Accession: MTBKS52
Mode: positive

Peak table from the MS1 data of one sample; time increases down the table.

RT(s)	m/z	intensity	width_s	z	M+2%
1042	740.681	2.7e1	7	-	-
1042	509.482	2.4e1	10	-	-
1042	661.629	4.8e1	8	-	-
1042	589.549	4.5e1	12	-	-
1042	640.596	3.9e1	5	-	-
1042	510.499	3.6e1	14	-	-
1042	399.317	3.4e1	5	-	-
1042	570.481	3.1e1	13	-	-
1042	655.604	3.1e1	4	-	-
1042	544.487	2.8e1	12	-	-
1042	726.686	2.7e1	7	-	-
1042	746.734	2.3e1	6	-	-
1042	621.445	1.8e1	5	-	-
1042	440.355	1.4e1	6	-	-
1043	631.591	5.2e1	18	-	-
1043	548.516	5.1e1	24	-	-
1043	651.662	4.3e1	10	-	-
1043	551.529	4.2e1	10	-	-
1043	601.550	3.8e1	8	-	-
1043	487.375	3.2e1	5	-	-
1043	521.475	3.0e1	5	-	-
1043	542.574	2.4e1	3	-	-
1043	571.506	2.0e1	6	-	-
1043	748.714	1.9e1	3	-	-
1043	707.488	1.6e1	6	-	-
1043	490.437	1.1e1	6	-	-
1043	575.528	4.5e1	5	-	-
1043	522.504	4.4e1	27	-	-
1043	558.499	2.6e1	12	-	-
1043	743.686	2.6e1	4	-	-
1044	524.515	4.6e1	4	-	-
1044	712.655	3.1e1	4	1	-
1044	493.450	2.2e1	8	-	-
1044	511.492	2.1e1	2	-	-
1044	612.653	2.1e1	4	-	-
1044	170.101	1.6e1	5	-	-
1044	512.409	1.3e1	4	-	-
1044	657.602	3.7e1	4	-	-
1044	709.523	2.6e1	5	-	-
1044	621.452	2.2e1	5	-	-
1045	672.640	4.5e1	3	-	-
1045	549.511	4.2e1	15	-	-
1045	685.441	3.3e1	9	-	-
1045	742.685	3.1e1	6	-	-
1045	531.466	2.4e1	5	-	-
1045	766.703	2.4e1	2	-	-
1045	422.357	1.4e1	6	-	-
1045	380.341	1.2e1	4	-	-
1045	633.599	5.1e1	3	-	-
1045	587.518	4.2e1	5	-	-
1045	656.610	4.1e1	5	-	-
1045	717.689	3.2e1	5	-	-
1045	512.526	3.0e1	3	-	-
1045	339.339	2.9e1	5	-	-
1045	484.386	2.3e1	11	-	-
1045	526.422	1.7e1	5	-	-
1046	401.292	4.1e1	8	-	-
1046	537.515	3.2e1	5	-	-
1046	406.329	2.8e1	10	-	-
1046	559.512	2.4e1	5	-	-
1046	567.557	4.6e1	6	-	-
1046	522.498	4.6e1	6	-	-
1046	560.520	4.4e1	10	-	-
1046	494.457	2.0e1	5	-	-
1046	556.453	1.6e1	4	-	-
1046	105.958	1.2e1	4	-	-
1047	182.194	5.2e1	14	-	-
1047	686.446	4.8e1	7	-	-
1047	637.639	4.7e1	4	-	-
1047	575.523	4.4e1	4	-	-
1047	787.450	4.4e1	3	-	-
1047	542.568	2.5e1	5	-	-
1047	103.958	2.2e1	11	-	-
1047	484.496	1.5e1	4	-	-
1047	796.771	1.5e1	5	-	-
1047	408.367	1.4e1	8	-	-
1047	904.521	5.3e1	3	-	-
1047	763.520	3.7e1	9	-	-
1047	492.444	2.3e1	5	-	-
1047	959.586	2.0e1	5	-	-
1047	366.322	1.6e1	4	-	-
1048	663.658	5.1e1	6	-	-
1048	661.644	4.3e1	8	-	-
1048	677.659	3.6e1	3	-	-
1048	574.540	3.5e1	2	-	-
1048	862.605	3.1e1	4	-	-
1048	487.377	2.7e1	3	-	-
1048	525.512	2.7e1	14	-	-
1048	933.514	1.7e1	5	-	-
1048	588.551	5.3e1	11	-	-
1048	565.555	4.2e1	5	-	-
1048	521.481	2.8e1	10	-	-
1048	689.671	2.8e1	4	-	-
1048	518.466	1.9e1	5	-	-
1048	102.096	1.7e1	12	-	-
1049	658.616	5.3e1	4	-	-
1049	673.632	4.9e1	9	-	-
1049	579.573	4.6e1	5	-	-
1049	506.476	1.9e1	5	-	-
1049	640.565	3.7e1	3	-	-
1049	712.663	3.1e1	3	-	-
1050	593.582	5.2e1	3	-	-
1050	357.265	4.5e1	56	-	-
1050	534.496	4.4e1	23	-	-
1050	654.624	4.4e1	5	-	-
1050	599.522	3.4e1	9	-	-
1050	406.338	2.4e1	3	-	-
1050	569.601	2.3e1	5	-	-
1050	575.396	1.7e1	6	-	-
1050	661.477	5.3e1	4	-	-
1050	603.552	5.3e1	3	-	-
1050	615.567	4.7e1	6	-	-
1050	512.513	3.4e1	5	-	-
1050	509.489	3.3e1	7	-	-
1050	559.500	3.0e1	3	-	-
1050	533.477	3.0e1	6	-	-
1050	103.957	2.5e1	5	-	-
1050	341.271	1.5e1	6	-	-
1051	548.525	3.9e1	5	-	-
1051	508.482	3.3e1	11	-	-
1051	520.484	3.0e1	3	-	-
1051	495.472	1.7e1	10	-	-
1051	733.547	1.5e1	5	-	-
1051	478.452	1.3e1	4	-	-
1051	170.102	1.2e1	5	-	-
1051	581.580	5.3e1	18	-	-
1051	443.339	3.0e1	5	-	-
1051	545.484	2.8e1	5	-	-
1051	468.454	1.4e1	5	-	-
1052	719.705	2.5e1	3	-	-
1052	591.567	5.2e1	10	-	-
1052	609.606	5.1e1	6	-	-
1052	686.648	5.0e1	9	-	-
1052	688.673	4.5e1	5	-	-
1052	656.605	3.4e1	4	-	-
1052	429.318	3.3e1	3	-	-
1052	708.513	2.8e1	8	-	-
1052	653.577	2.3e1	7	-	-
1052	637.549	1.9e1	4	-	-
1052	544.474	1.7e1	7	-	-
1052	438.398	1.4e1	4	-	-
1053	182.192	5.3e1	7	-	-
1053	512.521	3.6e1	10	-	-
1053	679.679	3.2e1	7	-	-
1053	532.484	2.8e1	3	-	-
1053	466.442	1.7e1	4	-	-
1053	600.546	4.8e1	11	-	-
1053	586.527	4.0e1	13	-	-
1053	665.670	3.3e1	4	-	-
1053	556.585	2.7e1	11	-	-
1053	570.592	2.5e1	8	-	-
1053	480.452	1.9e1	5	-	-
1053	493.451	1.4e1	5	-	-
1053	485.383	1.3e1	4	-	-
1054	672.638	5.0e1	6	-	-
1054	601.541	4.8e1	16	-	-
1054	628.570	4.5e1	8	-	-
1054	536.524	4.3e1	7	-	-
1054	561.515	4.1e1	8	-	-
1054	546.502	3.2e1	3	-	-
1054	112.089	2.5e1	17	-	-
1054	541.557	1.8e1	7	-	-
1054	124.091	1.5e1	7	-	-
1054	500.507	1.5e1	7	-	-
1054	526.529	4.7e1	11	-	-
1054	663.667	4.3e1	12	-	-
1054	523.492	3.2e1	2	-	-
1054	102.092	2.6e1	10	-	-
1054	511.495	2.2e1	5	-	-
1055	621.614	5.4e1	5	-	-
1055	401.290	4.8e1	8	-	-
1055	102.130	3.8e1	52	-	-
1055	734.731	3.6e1	12	-	-
1055	406.342	3.4e1	6	-	-
1055	533.485	3.0e1	4	-	-
1055	585.506	2.9e1	6	-	-
1055	569.582	2.6e1	3	-	-
1055	273.167	2.1e1	9	-	-
1055	642.597	4.9e1	13	-	-
1055	445.321	4.4e1	7	-	-
1055	413.275	3.2e1	3	-	-
1055	661.478	1.6e1	3	-	-
1055	542.460	1.5e1	4	-	-
1055	959.606	1.3e1	3	-	-
1055	441.317	1.1e1	2	-	-
1056	645.605	5.1e1	6	-	-
1056	217.108	3.5e1	10	-	-
1056	584.603	3.4e1	6	-	-
1056	313.243	2.8e1	5	-	-
1056	685.452	2.5e1	2	-	-
1056	533.369	2.0e1	6	-	-
1056	528.557	1.6e1	3	-	-
1056	136.026	1.2e1	4	-	-
1056	357.267	4.5e1	8	-	-
1056	430.919	3.6e1	7	-	-
1056	572.493	3.5e1	4	-	-
1056	748.712	3.3e1	4	-	-
1056	232.018	1.8e1	5	-	-
1056	135.004	1.6e1	10	-	-
1056	197.977	1.3e1	3	-	-
1056	599.659	1.1e1	6	-	-
1057	145.987	3.9e1	8	-	-
1057	740.705	2.7e1	5	-	-
1057	539.417	1.1e1	4	-	-
1057	129.991	3.6e1	9	-	-
1057	724.688	3.5e1	8	-	-
1057	362.932	2.7e1	7	-	-
1057	547.507	2.6e1	4	-	-
1057	414.287	1.3e1	4	-	-
1058	575.528	4.2e1	4	-	-
1058	766.709	2.6e1	8	-	-
1058	566.899	1.6e1	6	-	-
1058	614.560	4.9e1	10	-	-
1058	696.664	4.7e1	9	-	-
1058	706.715	3.8e1	4	-	-
1058	385.297	3.7e1	10	-	-
1058	720.710	3.7e1	5	-	-
1058	551.529	3.4e1	8	-	-
1058	535.504	3.4e1	5	-	-
1058	528.444	2.7e1	5	-	-
1058	541.548	2.7e1	6	-	-
1058	469.932	2.3e1	4	-	-
1058	506.474	2.3e1	5	-	-
1058	626.666	2.1e1	6	-	-
1058	478.431	1.6e1	5	-	-
1058	371.275	1.5e1	3	-	-
1059	657.603	4.4e1	14	-	-
1059	613.539	3.6e1	4	-	-
1059	546.494	3.6e1	8	-	-
1059	726.680	2.9e1	4	-	-
1059	394.348	1.3e1	4	-	-
1059	659.619	5.3e1	13	-	-
1059	680.673	4.9e1	3	-	-
1059	623.630	4.5e1	11	-	-
1059	537.524	2.8e1	3	-	-
1059	683.629	2.7e1	4	-	-
1059	555.562	2.5e1	3	-	-
1059	959.581	1.8e1	6	-	-
1059	452.404	1.5e1	6	-	-
1059	438.394	1.4e1	5	-	-
1059	491.432	1.3e1	3	-	-
1060	611.626	3.8e1	5	-	-
1060	510.497	3.4e1	4	1	-
1060	570.601	3.0e1	9	-	-
1060	443.336	2.5e1	4	-	-
1060	473.351	2.4e1	4	-	-
1060	505.451	2.1e1	8	-	-
1060	677.664	5.3e1	4	-	-
1060	712.660	3.9e1	5	-	-
1060	693.669	3.5e1	3	-	-
1060	695.641	3.3e1	6	-	-
1060	691.685	3.2e1	3	-	-
1060	583.485	2.2e1	7	-	-
1060	745.638	2.1e1	4	-	-
1060	569.484	1.6e1	5	-	-
1060	475.404	1.2e1	5	-	-
1061	508.488	3.3e1	7	-	-
1061	539.529	3.3e1	5	-	-
1061	627.562	3.2e1	10	-	-
1061	532.484	2.9e1	7	-	-
1061	764.536	2.8e1	4	-	-
1061	512.532	2.8e1	5	-	-
1061	399.310	2.3e1	5	-	-
1061	685.451	2.1e1	3	-	-
1061	763.711	1.6e1	4	-	-
1061	281.941	1.4e1	5	-	-
1061	165.120	9.1e0	4	-	-
1061	629.580	4.3e1	4	-	-
1061	655.601	4.1e1	8	-	-
1061	304.979	2.7e1	7	-	-
1061	494.479	2.1e1	8	-	-
1062	702.681	5.3e1	4	-	-
1062	549.518	4.9e1	8	-	-
1062	645.598	4.7e1	4	-	-
1062	581.587	4.5e1	6	-	-
1062	534.504	4.2e1	6	-	-
1062	682.639	4.2e1	5	-	-
1062	653.571	3.2e1	4	-	-
1062	643.584	5.3e1	8	-	-
1062	699.636	4.0e1	6	-	-
1062	406.338	2.7e1	4	-	-
1062	489.347	2.5e1	7	-	-
1063	553.545	4.9e1	11	-	-
1063	563.531	4.7e1	32	-	-
1063	716.701	3.2e1	8	-	-
1063	555.459	2.2e1	4	-	-
1063	339.352	2.1e1	7	-	-
1063	518.471	2.1e1	5	-	-
1063	752.698	1.9e1	4	-	-
1063	481.452	1.6e1	4	-	-
1063	362.923	1.6e1	5	-	-
1063	515.434	1.5e1	5	-	-
1063	124.088	1.4e1	8	-	-
1063	560.516	4.2e1	9	-	-
1063	574.526	4.2e1	5	-	-
1063	265.971	4.1e1	6	-	-
1063	561.507	3.7e1	5	-	-
1063	413.275	2.6e1	3	-	-
1063	484.489	2.3e1	7	-	-
1064	714.668	3.6e1	5	-	-
1064	559.493	3.6e1	9	-	-
1064	555.572	3.0e1	7	-	-
1064	401.289	2.8e1	4	-	-
1064	498.500	2.8e1	12	-	-
1064	529.441	2.4e1	4	-	-
1064	642.594	4.5e1	6	-	-
1064	535.496	4.3e1	7	-	-
1064	694.729	3.2e1	3	-	-
1064	569.563	3.0e1	5	-	-
1064	506.466	2.8e1	5	-	-
1064	711.650	2.7e1	4	-	-
1064	685.641	2.6e1	7	-	-
1064	750.702	2.1e1	4	-	-
1064	746.576	2.0e1	3	-	-
1064	479.442	1.8e1	5	-	-
1064	407.343	1.7e1	3	-	-
1064	136.024	1.4e1	3	-	-
1065	688.668	5.0e1	6	-	-
1065	512.517	4.9e1	3	-	-
1065	524.513	4.7e1	4	-	-
1065	628.575	4.6e1	4	-	-
1065	704.694	4.4e1	4	-	-
1065	720.722	3.5e1	6	-	-
1065	545.470	2.8e1	3	-	-
1065	505.443	2.6e1	5	-	-
1065	713.650	2.6e1	3	-	-
1065	495.473	2.4e1	6	-	-
1065	569.477	2.1e1	3	-	-
1065	579.563	5.4e1	14	-	-
1065	588.546	5.0e1	14	-	-
1065	573.509	4.9e1	5	-	-
1065	539.538	3.6e1	4	-	-
1065	612.546	2.9e1	5	-	-
1065	385.297	2.8e1	3	-	-
1065	557.473	2.6e1	3	-	-
1065	703.697	2.2e1	4	-	-
1066	670.618	5.2e1	5	-	-
1066	551.536	4.4e1	7	-	-
1066	694.507	2.8e1	6	-	-
1066	919.719	1.2e1	4	-	-
1066	669.618	4.6e1	3	-	-
1066	655.580	4.2e1	3	-	-
1066	613.548	3.7e1	4	-	-
1066	521.479	3.0e1	2	-	-
1066	598.515	2.5e1	4	-	-
1066	685.437	2.3e1	4	-	-
1066	173.082	1.5e1	5	-	-
1067	273.175	1.9e1	3	-	-
1067	463.403	1.6e1	9	-	-
1068	563.529	4.8e1	2	-	-
1068	615.560	4.8e1	15	-	-
1068	545.479	2.8e1	4	-	-
1069	651.649	4.5e1	2	-	-
1069	439.806	3.1e1	2	-	-
1070	445.794	5.1e1	5	-	-
1070	272.892	5.1e1	2	-	-
1070	201.985	4.7e1	3	-	-
1070	139.929	4.0e1	4	-	-
1070	224.994	3.9e1	4	-	-
1071	112.963	4.4e1	3	-	-
1071	240.893	3.2e1	3	-	-
1071	130.011	2.2e1	13	-	-
1071	127.969	2.0e1	3	-	-
1071	178.993	2.8e1	4	-	-
1072	166.989	2.1e1	7	-	-
1072	163.992	2.0e1	5	-	-
1072	459.730	1.2e1	4	-	-
1073	126.967	3.7e1	6	-	-
1073	520.713	3.1e1	4	-	-
1073	139.471	2.1e1	4	-	-
1073	521.730	1.5e1	4	-	-
1073	353.834	4.7e1	3	-	-
1073	396.744	4.1e1	3	-	-
1073	429.744	2.7e1	4	-	-
1073	315.820	1.8e1	2	-	-
1074	133.931	4.3e1	4	-	-
1074	217.869	2.3e1	5	-	-
1074	174.958	3.6e1	4	-	-
1074	293.862	3.6e1	5	-	-
1074	328.901	9.4e0	5	-	-
1075	201.979	3.9e1	4	-	-
1075	294.867	2.2e1	4	-	-
1075	379.792	1.1e1	6	-	-
1075	140.959	3.2e1	6	-	-
1076	145.933	5.0e1	9	-	-
1076	494.809	3.3e1	7	-	-
1076	102.020	1.6e1	4	-	-
1076	262.861	2.8e1	9	-	-
1076	148.980	8.6e0	4	-	-
1077	138.998	2.6e1	9	-	-
1077	137.993	2.3e1	4	-	-
1077	125.472	1.2e1	5	-	-
1077	253.844	9.8e0	4	-	-
1077	127.973	1.9e1	6	-	-
1077	129.961	1.8e1	5	-	-
1077	566.714	1.3e1	6	-	-
1077	208.422	1.0e1	4	-	-
1078	156.973	4.7e1	16	-	-
1078	131.935	2.9e1	5	-	-
1078	301.895	2.2e1	9	-	-
